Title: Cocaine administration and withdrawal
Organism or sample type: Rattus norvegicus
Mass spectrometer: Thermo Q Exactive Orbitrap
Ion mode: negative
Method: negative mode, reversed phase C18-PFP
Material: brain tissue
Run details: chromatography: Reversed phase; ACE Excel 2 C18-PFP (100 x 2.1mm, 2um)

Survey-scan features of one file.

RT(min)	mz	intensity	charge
4.81	382.0	5.8e4	1
4.82	379.9	9.9e4	-
4.82	374.3	4.6e4	1
4.82	422.3	1.6e5	1
4.87	313.3	2.7e5	1
4.87	277.3	6.9e4	1
4.88	361.3	8.0e4	1
4.90	397.2	4.2e4	1
4.90	190.2	6.2e6	1
4.91	189.2	1.1e6	-
4.91	241.2	3.6e5	1
4.91	188.3	1.1e5	-
4.91	215.2	4.1e4	1
4.93	171.1	5.1e4	1
4.95	422.3	1.5e5	1
4.99	514.4	1.9e5	1
4.99	497.3	4.0e4	1
5.00	422.3	5.7e4	1
5.00	464.4	4.1e4	1
5.01	241.2	2.2e5	1
5.01	243.2	2.0e5	-
5.01	407.3	7.7e5	1
5.01	837.6	1.1e5	1
5.01	491.0	9.1e4	1
5.01	815.4	7.1e4	1
5.03	279.2	6.0e4	1
5.04	223.2	1.2e5	1
5.05	243.2	7.9e5	1
5.06	293.2	4.1e4	1
5.07	221.1	1.5e6	1
5.07	269.2	2.3e5	1
5.07	316.1	4.9e4	-
5.07	197.1	1.4e5	1
5.07	255.2	1.1e5	1
5.07	327.3	6.2e4	1
5.08	277.1	5.2e5	1
5.08	317.3	7.5e4	-
5.10	249.2	2.1e5	1
5.12	241.2	1.2e5	1
5.12	681.3	3.8e4	1
5.13	317.1	2.4e5	1
5.13	659.3	6.4e4	1
5.14	635.3	4.7e5	1
5.14	271.2	4.4e5	1
5.14	295.2	1.7e5	1
5.14	498.3	4.6e4	1
5.14	679.2	4.0e4	1
5.15	657.3	1.6e5	1
5.15	448.4	4.7e4	-
5.15	267.2	6.5e4	-
5.15	457.4	3.8e4	1
5.16	391.3	1.4e5	1
5.16	223.2	1.6e6	1
5.17	247.1	8.1e6	1
5.17	211.2	2.1e5	1
5.17	494.9	1.2e5	1
5.17	470.5	3.9e4	-
5.18	199.2	9.5e5	1
5.18	661.3	2.8e5	1
5.18	683.3	1.2e5	1
5.18	330.2	4.9e4	-
5.20	445.2	5.7e4	-
5.21	397.2	6.3e4	-
5.22	265.1	7.5e4	1
5.22	261.3	4.2e4	-
5.23	225.2	4.7e6	1
5.23	297.2	4.7e5	1
5.23	286.2	9.2e4	-
5.23	501.1	7.5e4	1
5.23	663.3	4.1e4	-
5.24	249.2	1.1e7	1
5.24	273.1	4.2e4	-
5.24	500.1	4.1e4	-
5.24	441.4	4.1e4	1
5.25	213.2	1.2e7	1
5.25	427.0	1.3e5	1
5.25	462.6	8.9e4	-
5.25	591.3	6.6e4	-
5.25	299.2	7.6e5	1
5.25	237.2	5.1e4	-
5.26	384.9	5.5e4	-
5.27	399.0	1.3e5	1
5.27	233.2	6.6e4	1
5.27	275.2	2.2e6	1
5.28	311.2	5.6e5	1
5.28	394.9	4.4e4	1
5.28	251.2	3.0e6	1
5.28	239.2	8.1e5	1
5.28	263.2	3.9e4	-
5.28	287.2	3.9e4	-
5.29	617.3	8.2e5	1
5.29	291.2	4.5e4	-
5.30	593.3	6.1e5	1
5.30	254.4	2.3e6	-
5.31	227.2	8.8e6	1
5.31	494.2	1.0e5	-
5.31	455.3	6.0e4	-
5.31	398.8	3.9e4	-
5.32	569.3	5.7e5	1
5.32	738.4	7.8e4	1
5.32	663.0	5.1e4	1
5.32	529.1	4.9e4	-
5.32	301.2	2.3e7	1
5.32	277.3	1.7e7	1
5.32	602.7	7.3e5	1
5.32	578.6	4.7e5	-
5.32	555.9	1.6e5	-
5.32	322.8	5.1e4	-
5.32	660.2	4.5e4	-
5.32	625.2	4.4e4	-
5.33	325.2	6.3e5	1
5.33	265.3	2.0e5	1
5.33	554.3	1.5e5	-
5.34	530.8	5.9e5	1
5.34	530.0	1.7e5	-
5.34	585.2	7.9e4	-
5.34	409.1	5.3e4	-
5.34	951.8	4.1e4	1
5.34	868.8	4.0e4	-
5.34	253.2	8.0e7	1
5.34	507.0	1.3e7	1
5.34	506.0	2.4e6	-
5.34	298.9	2.1e5	-
5.34	324.2	2.0e5	-
5.34	536.7	8.2e4	1
5.34	586.2	7.5e4	-
5.34	720.6	6.1e4	-
5.34	612.5	5.8e4	-
5.34	657.2	5.3e4	-
5.34	293.1	4.7e4	-
5.34	504.2	4.5e4	-
5.34	337.1	4.4e4	-
5.35	619.3	1.3e6	1
5.35	520.4	1.3e5	1
5.35	857.6	5.2e4	-
5.35	944.6	4.3e4	-
5.35	688.6	3.9e4	-
5.35	367.2	3.8e4	1
5.36	241.3	3.9e6	1
5.36	595.3	2.1e6	1
5.36	653.3	5.0e4	-
5.36	943.2	4.9e4	-
5.36	617.3	4.0e4	1
5.37	750.1	6.2e4	-
5.37	938.6	4.2e4	-
5.37	327.3	3.2e6	1
5.37	629.6	7.0e4	-
5.37	315.4	5.8e4	-
5.37	784.6	4.8e4	-
5.37	858.5	3.9e4	-
5.37	410.7	3.8e4	-
5.38	303.2	2.3e7	1
5.38	582.7	2.6e6	1
5.38	606.9	1.2e6	1
5.38	481.4	8.5e5	1
5.38	630.5	1.5e5	1
5.38	533.1	7.0e4	-
5.38	349.1	5.0e4	-
5.38	562.0	4.9e4	-
5.39	279.3	5.3e7	1
5.39	558.9	5.4e6	-
5.39	339.3	4.6e5	1
5.39	324.9	2.2e5	1
5.39	638.3	1.4e5	-
5.39	855.5	1.0e5	-
5.39	556.6	7.6e4	-
5.39	634.8	6.0e4	1
5.39	967.4	5.8e4	1
5.39	387.1	5.7e4	-
5.39	648.8	5.5e4	-
5.39	377.1	4.9e4	-
5.39	832.7	4.7e4	-
5.39	665.3	4.4e4	-
5.39	762.7	4.3e4	-
5.40	716.6	5.9e4	1
5.40	670.2	4.3e4	-
5.40	546.9	2.3e5	1
5.40	291.3	8.7e4	-
5.40	877.8	7.0e4	-
5.40	698.5	6.5e4	-
5.40	857.6	5.4e4	-
5.40	663.4	4.9e4	-
5.40	622.5	3.9e4	-
5.41	267.3	5.0e6	1
5.41	658.8	1.9e5	-
5.41	571.2	7.2e4	1
5.41	598.6	5.0e4	-
5.41	681.4	4.7e4	-
5.41	329.3	1.4e7	1
5.41	763.2	1.1e5	1
5.41	660.9	9.8e4	-
5.41	662.1	6.8e4	-
5.41	687.6	6.2e4	-
5.41	413.0	4.2e4	-
5.41	718.5	4.1e4	-
5.42	221.2	1.8e5	1
5.42	381.4	8.3e4	1
5.42	285.3	5.7e4	-
5.42	483.2	4.4e4	-
5.43	522.2	7.4e5	1
5.43	637.0	7.7e4	-
5.43	856.5	5.3e4	-
5.43	873.4	4.9e4	-
5.43	534.7	4.5e4	-
5.43	305.3	8.1e6	1
5.43	597.4	2.7e5	1
5.43	610.6	1.2e5	-
5.43	544.4	1.2e5	1
5.43	750.4	6.5e4	-
5.43	368.1	4.4e4	-
5.43	802.7	3.9e4	-
5.44	255.3	8.0e7	1
5.44	510.9	1.1e7	1
5.44	560.7	7.9e5	-
5.44	367.4	1.3e5	-
5.44	300.4	1.2e5	-
5.44	587.4	1.2e5	-
5.44	601.2	6.5e4	-
5.44	874.8	5.6e4	1
5.44	944.7	4.8e4	1
5.45	351.3	2.4e5	1
5.45	293.4	1.6e5	1
5.45	509.3	1.6e5	-
5.45	606.9	6.1e4	-
5.45	473.4	1.8e6	1
5.45	536.9	7.9e5	1
5.45	653.4	4.0e4	-
5.46	586.8	1.6e5	-
5.46	498.3	1.1e5	1
5.46	537.6	1.0e5	-
5.46	574.5	4.9e4	-
5.46	761.5	4.0e4	-
5.47	561.7	1.8e6	-
5.47	267.3	2.7e5	-
5.47	613.6	2.1e5	-
5.47	585.5	1.9e5	-
5.47	379.0	1.3e5	-
5.47	834.4	1.1e5	-
5.47	831.0	1.0e5	-
5.47	901.2	1.0e5	-
5.47	403.3	9.0e4	-
5.47	285.4	8.6e4	-
5.47	758.7	7.7e4	-
5.47	729.4	4.5e4	-
5.47	281.3	9.4e7	1
5.47	562.9	1.9e7	1
5.47	562.1	2.5e6	-
5.47	327.0	4.7e5	1
5.47	969.5	2.1e5	1
5.47	727.1	1.4e5	-
5.47	668.7	8.4e4	-
5.47	614.3	8.0e4	-
5.47	872.3	6.3e4	-
5.47	459.4	5.8e4	-
5.47	931.3	5.2e4	-
5.47	899.3	4.7e4	1
5.47	335.5	4.5e4	-
5.47	923.9	4.4e4	-
5.47	518.5	4.4e4	-
5.47	396.4	3.8e4	-
5.48	640.4	2.4e5	1
5.48	612.7	2.0e5	-
5.48	365.1	1.5e5	-
5.48	646.6	8.2e4	-
5.48	633.6	5.9e4	-
5.48	635.7	5.9e4	-
5.48	659.8	5.8e4	-
5.48	864.3	5.6e4	-
5.48	684.3	5.5e4	-
5.48	626.7	4.8e4	-
5.48	335.2	4.4e4	-
5.49	551.1	4.1e5	1
5.49	550.2	8.0e4	-
5.49	446.5	4.5e4	-
5.49	269.3	4.9e6	1
5.49	331.3	3.2e6	1
5.50	749.2	2.0e5	-
5.50	248.2	1.9e5	1
5.50	762.8	1.3e5	-
5.50	302.5	6.2e4	-
5.50	831.5	2.3e5	1
5.50	833.5	1.2e5	1
5.51	319.3	8.8e4	1
5.51	764.2	6.5e4	1
5.52	205.2	1.0e6	1
5.52	450.3	2.5e5	1
5.52	877.6	5.0e4	-
5.52	888.9	3.8e4	-
5.52	307.3	9.8e5	1
5.53	763.2	1.3e5	-
5.53	476.3	8.6e4	-
5.54	357.3	9.9e4	1
5.54	748.6	4.5e4	-
5.55	790.1	1.5e5	1
5.56	295.3	6.8e5	1
5.56	500.3	1.9e5	1
5.56	804.0	1.0e5	1
5.58	345.3	2.8e5	-
5.58	637.0	2.3e5	-
5.58	318.6	2.1e7	1
5.58	317.7	6.3e6	-
5.58	476.3	5.6e5	1
5.58	315.7	1.2e5	-
5.58	364.3	8.6e4	-
5.58	905.5	6.1e4	1
5.58	351.3	5.1e4	-
5.58	938.2	4.9e4	1
5.58	363.4	4.3e4	-
5.58	365.3	4.1e4	-
5.58	415.2	4.0e4	-
5.59	637.4	8.2e5	1
5.59	316.7	7.9e5	-
5.59	635.5	1.5e5	-
5.59	874.6	7.2e4	-
5.59	560.6	5.2e4	-
5.60	333.3	1.7e5	1
5.60	602.4	1.3e5	1
5.60	346.4	9.6e4	-
5.60	601.9	2.1e5	-
5.60	616.0	8.0e4	1
5.60	648.7	4.5e4	-
5.60	774.7	4.0e4	-
5.60	687.1	3.9e4	1
5.61	283.3	3.4e7	1
5.61	567.0	1.6e6	1
5.61	329.0	1.1e5	1
5.61	873.6	1.0e5	-
5.61	876.9	7.5e4	1
5.61	367.2	6.1e4	-
5.61	381.1	5.4e4	-
5.61	686.5	4.2e4	-
5.61	993.5	4.0e4	-
5.62	566.2	4.5e5	-
5.62	445.4	1.3e5	-
5.62	715.5	7.9e4	-
5.62	903.2	5.6e4	-
5.62	662.1	5.2e4	-
5.62	658.7	4.6e4	-
5.65	309.3	9.4e5	1
5.65	359.4	4.4e4	1
5.66	855.5	1.5e5	1
5.66	714.5	1.0e5	-
5.66	478.3	2.4e5	1
5.66	363.2	5.3e4	1
5.67	219.2	4.0e4	1
5.68	554.1	9.5e4	1
5.68	637.0	5.5e4	-
5.69	297.3	1.4e5	1
5.69	452.3	1.1e5	1
5.69	568.0	8.7e4	1
5.72	881.5	6.6e4	1
5.72	662.6	6.4e4	-
5.72	796.1	6.1e4	-
5.73	831.5	1.5e5	1
5.73	297.4	1.7e5	1
5.74	478.4	1.5e6	1
5.74	957.1	1.2e5	1
5.74	561.9	9.8e4	-
5.74	796.7	4.7e4	-
5.75	584.0	5.1e4	1
5.75	618.0	6.6e4	1
5.75	695.4	5.6e4	1
5.76	604.0	5.7e4	1
5.77	663.0	1.1e5	-
5.77	604.1	4.8e4	1
5.77	859.6	4.2e4	-
5.78	593.9	1.2e5	1
5.78	580.1	1.1e5	1
5.79	406.9	3.9e4	1
5.80	389.2	3.5e5	1
5.80	301.2	1.2e5	1
5.80	535.6	4.8e4	-
5.80	315.2	4.6e4	-
5.80	282.4	8.1e4	-
5.82	853.6	5.2e4	-
5.83	854.1	8.0e4	-
5.83	819.5	4.4e4	1
5.83	645.6	4.4e4	-
5.84	277.3	3.4e5	1
5.84	365.2	1.5e5	1
5.84	840.2	1.1e5	1
5.84	860.6	9.6e4	-
5.84	259.3	6.3e4	1
5.84	394.8	5.5e4	1
5.84	889.7	5.2e4	-
5.84	291.2	4.1e4	1
5.85	314.2	1.5e5	-
5.85	350.9	6.9e4	1
5.85	316.2	5.4e4	-
5.86	904.4	4.1e4	1
5.87	764.5	7.5e4	1
5.87	861.6	6.0e4	-
5.87	874.6	5.3e4	-
5.88	311.4	1.0e6	1
5.88	587.7	4.8e4	-
5.90	662.4	4.8e4	-
5.90	400.9	4.6e4	1
5.90	357.0	4.4e4	1
5.91	253.3	2.5e5	1
5.91	283.3	2.3e5	1
